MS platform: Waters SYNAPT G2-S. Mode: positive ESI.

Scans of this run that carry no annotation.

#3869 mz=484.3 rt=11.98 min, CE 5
[154.5, 29]
[194.2, 9]
[225.1, 20]
[359.3, 10]
[395.2, 28]
[395.2, 100]
[396.2, 43]
[465.0, 17]
[467.2, 9]
[484.3, 28]

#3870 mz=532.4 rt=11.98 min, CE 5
[121.1, 6]
[179.0, 7]
[209.1, 8]
[277.2, 9]
[403.2, 14]
[427.3, 8]
[504.9, 6]
[515.4, 38]
[516.4, 7]
[532.4, 100]

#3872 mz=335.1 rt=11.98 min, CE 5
[59.8, 4]
[67.1, 4]
[84.3, 12]
[111.8, 6]
[164.1, 3]
[169.9, 5]
[172.6, 4]
[209.7, 3]
[247.6, 3]
[335.1, 100]

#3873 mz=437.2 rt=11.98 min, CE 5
[54.6, 10]
[282.0, 10]
[379.0, 7]
[381.4, 7]
[382.3, 5]
[392.3, 9]
[397.2, 6]
[430.3, 6]
[437.2, 17]
[437.2, 100]

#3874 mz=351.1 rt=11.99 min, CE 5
[81.1, 12]
[126.3, 9]
[168.4, 12]
[250.8, 9]
[294.0, 9]
[304.0, 11]
[347.2, 11]
[351.1, 33]
[351.1, 100]
[351.1, 23]

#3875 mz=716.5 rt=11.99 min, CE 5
[157.3, 50]
[262.9, 77]
[269.2, 55]
[413.2, 50]
[463.8, 55]
[610.6, 100]
[657.4, 73]
[679.4, 80]
[706.5, 64]
[716.4, 67]

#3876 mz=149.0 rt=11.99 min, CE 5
[72.6, 48]
[109.1, 52]
[121.0, 54]
[149.0, 54]
[149.0, 100]
[149.0, 58]
[149.1, 63]

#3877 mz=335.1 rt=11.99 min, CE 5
[81.9, 1]
[187.1, 1]
[227.1, 1]
[285.8, 1]
[335.1, 100]
[335.2, 1]
[335.2, 1]

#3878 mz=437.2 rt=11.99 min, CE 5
[102.9, 4]
[131.1, 9]
[131.1, 3]
[380.0, 3]
[397.2, 8]
[419.3, 8]
[421.4, 4]
[422.4, 6]
[424.3, 3]
[437.2, 100]

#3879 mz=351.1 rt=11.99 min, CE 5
[99.1, 3]
[131.0, 3]
[337.3, 4]
[347.1, 3]
[350.9, 3]
[351.1, 100]
[351.2, 6]
[351.3, 7]
[351.3, 4]

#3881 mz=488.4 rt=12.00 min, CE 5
[117.4, 4]
[133.1, 4]
[355.9, 6]
[359.2, 35]
[360.2, 9]
[394.1, 5]
[471.3, 27]
[472.3, 7]
[473.3, 7]
[488.4, 100]

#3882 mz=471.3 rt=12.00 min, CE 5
[105.9, 23]
[133.1, 20]
[159.1, 28]
[236.1, 21]
[306.2, 21]
[340.5, 23]
[403.8, 30]
[427.3, 19]
[471.3, 23]
[471.3, 100]
